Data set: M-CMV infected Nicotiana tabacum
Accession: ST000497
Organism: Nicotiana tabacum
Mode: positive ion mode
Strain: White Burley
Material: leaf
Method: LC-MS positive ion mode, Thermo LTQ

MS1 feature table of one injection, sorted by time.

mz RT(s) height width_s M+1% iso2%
191.1 100 1.4e4 2 - -
371.2 100 2.4e4 2 39 -
261.2 100 1.5e4 2 - -
340.0 100 1.1e4 3 - -
253.3 100 1.1e4 5 - -
211.0 100 5.8e4 2 24 -
396.4 100 4.6e4 8 - -
340.3 100 2.4e4 2 - -
270.2 100 2.3e4 2 - -
119.1 100 1.9e4 4 - -
366.1 101 5.0e4 3 19 10
320.1 101 2.9e4 2 - -
213.1 101 2.5e4 2 - -
273.2 101 1.0e4 4 - -
251.2 101 3.0e4 2 - -
252.2 101 2.9e4 2 - -
100.0 101 2.9e4 2 - -
220.1 102 4.7e4 2 - -
328.1 102 2.7e4 2 21 -
234.1 102 2.3e4 4 - -
284.1 102 1.7e4 3 - -
230.2 102 1.2e4 2 - -
395.3 102 1.0e4 15 - -
326.1 102 3.1e4 2 21 -
285.2 102 1.5e4 2 - -
397.5 102 1.3e4 6 - -
238.2 103 5.7e4 2 25 -
173.1 103 2.9e4 2 - -
259.2 104 1.0e4 5 - -
538.3 104 3.6e4 2 27 20
358.1 104 2.6e4 2 28 -
443.4 104 3.6e4 2 24 -
243.3 104 3.5e4 2 - -
789.7 104 2.7e4 2 39 -
134.1 104 2.3e4 5 - -
403.5 104 2.0e4 4 - -
258.2 104 2.0e4 4 - -
485.5 104 1.6e4 3 - -
95.6 105 5.4e4 4 - -
282.2 105 3.8e4 3 - -
281.2 105 2.7e4 3 - -
383.3 105 2.0e4 2 32 -
287.1 105 3.0e4 6 - -
392.2 105 2.2e4 2 23 -
209.2 106 5.7e4 2 - -
262.2 106 2.0e4 2 - -
188.1 106 1.7e4 3 - -
275.3 106 2.4e4 2 - -
286.4 106 1.6e4 8 - -
361.2 106 1.1e4 3 - -
114.1 107 2.6e4 3 - -
128.1 107 2.2e4 2 - -
150.1 107 2.5e4 35 - -
318.1 108 2.0e4 2 - -
497.5 109 1.1e4 3 - -
242.1 109 6.1e4 2 22 -
237.0 109 5.4e4 3 - -
440.1 109 4.9e4 2 - -
441.1 109 3.2e4 2 23 -
492.1 109 3.0e4 2 39 24
190.1 109 2.6e4 2 - -
236.3 109 2.1e4 2 - -
319.1 109 1.9e4 2 - -
463.1 109 1.8e4 2 - -
497.7 109 1.6e4 3 - -
307.2 109 1.6e4 2 - -
320.1 109 1.2e4 3 - -
335.2 109 1.7e4 2 - -
286.2 109 1.1e4 6 - -
144.1 110 1.8e4 6 - -
179.3 110 1.6e4 11 - -
627.5 110 4.7e4 2 41 9
162.2 110 2.0e4 3 - -
484.3 110 1.2e4 2 - -
374.3 111 5.6e4 2 19 -
201.0 111 3.1e4 4 - -
464.2 111 1.3e4 3 - -
301.2 111 1.3e4 10 - -
92.0 111 1.2e4 11 - -
192.1 111 1.4e4 4 - -
323.6 111 1.2e4 2 - -
158.2 111 1.1e4 14 - -
322.4 112 2.5e4 2 - -
283.3 112 1.3e4 2 - -
295.2 112 1.0e4 7 - -
282.3 112 3.9e4 2 - -
389.2 112 3.1e4 2 - -
388.2 112 2.2e4 4 - -
364.1 112 1.6e4 3 - -
337.2 112 1.5e4 2 - -
302.3 112 4.7e4 2 - -
485.5 112 3.3e4 2 - -
388.5 112 3.2e4 4 - -
486.4 112 2.4e4 3 45 -
298.2 112 2.3e4 2 30 -
393.3 112 1.1e4 5 - -
303.3 113 4.8e4 1 - -
521.3 113 1.9e4 2 32 -
305.2 113 1.8e4 11 - -
382.3 113 1.5e4 2 - -
454.2 113 1.4e4 2 - -
195.2 113 5.2e4 2 - -
289.2 113 1.4e4 2 - -
370.3 113 1.3e4 4 - -
257.2 113 1.2e4 4 - -
742.9 113 1.0e4 3 - -
343.1 114 3.5e4 1 - -
452.2 114 2.8e4 3 41 -
194.2 114 2.6e4 2 - -
627.6 114 2.4e4 2 - -
451.0 114 2.1e4 2 - -
536.1 114 1.2e4 2 - -
446.3 114 1.1e4 1 - -
742.0 114 1.1e4 1 - -
339.0 114 4.7e4 1 23 -
170.2 114 4.5e4 2 - -
337.1 114 2.4e4 1 - -
336.1 114 1.8e4 3 - -
361.2 114 1.1e4 2 - -
238.3 114 3.0e4 2 - -
338.1 114 2.7e4 4 - -
427.0 114 2.0e4 2 - -
555.8 114 1.8e4 3 - -
389.2 114 1.7e4 2 - -
239.2 114 1.6e4 3 - -
713.4 114 1.4e4 3 - -
775.6 114 1.4e4 2 - -
296.2 114 1.4e4 3 - -
463.3 114 1.0e4 3 - -
562.5 114 1.0e4 2 - -
333.0 115 2.8e4 2 - -
120.1 115 2.2e4 2 - -
247.1 115 2.2e4 3 - -
297.1 115 2.0e4 2 - -
556.1 115 1.5e4 2 - -
552.3 115 1.3e4 1 45 -
516.4 115 1.1e4 3 44 -
250.1 115 1.0e4 3 - -
311.2 115 1.0e4 3 - -
235.2 115 5.8e4 2 24 -
430.3 115 1.2e4 2 - -
419.4 115 1.2e4 4 43 -
225.1 116 2.9e4 3 - -
391.2 116 2.7e4 3 - -
392.2 116 2.5e4 2 - -
227.1 116 1.6e4 2 - -
226.2 116 1.3e4 3 - -
208.1 116 1.1e4 1 - -
221.1 116 2.2e4 3 - -
100.1 116 2.1e4 3 - -
449.3 116 2.1e4 2 - -
294.2 116 1.4e4 2 - -
295.3 116 1.1e4 4 - -
319.3 116 1.0e4 3 - -
219.2 116 2.5e4 2 - -
298.2 116 2.0e4 3 - -
270.1 116 1.4e4 4 - -
153.9 117 1.5e4 3 - -
237.2 117 1.4e4 3 - -
396.4 117 1.0e4 4 - -
194.3 118 3.8e4 5 - -
260.2 118 2.8e4 2 - -
486.5 118 2.4e4 2 45 -
408.0 118 1.7e4 4 - -
399.4 118 1.6e4 5 - -
281.2 118 1.7e4 4 - -
224.1 118 1.3e4 12 - -
361.2 118 1.1e4 2 - -
176.1 119 3.4e4 2 - -
324.2 119 2.8e4 3 33 -
284.2 119 2.3e4 6 - -
385.7 119 1.1e4 2 - -
329.2 119 1.0e4 4 - -
266.0 120 2.3e4 2 - -
627.7 120 1.0e4 2 40 -
334.2 120 2.5e4 2 31 -
249.2 120 1.4e4 6 - -
286.4 120 1.0e4 6 - -
203.1 120 3.2e4 3 - -
305.1 120 1.8e4 4 - -
347.4 121 2.0e4 3 - -
353.3 121 2.0e4 2 - -
469.3 121 1.2e4 2 - -
386.0 121 1.1e4 2 - -
449.3 122 2.7e4 2 26 -
189.1 122 2.3e4 2 - -
165.1 122 1.9e4 41 - -
425.4 122 1.1e4 2 45 -
182.1 122 4.3e4 7 - -
309.2 122 1.5e4 3 - -
484.4 122 1.4e4 2 50 -
226.2 122 1.3e4 4 - -
217.1 123 3.3e4 3 - -
178.1 123 2.2e4 6 - -
248.2 123 1.6e4 2 - -
396.2 123 1.3e4 4 - -
175.1 123 1.3e4 5 - -
306.1 123 1.2e4 3 - -
231.2 123 1.1e4 5 - -
140.1 123 1.7e4 2 - -
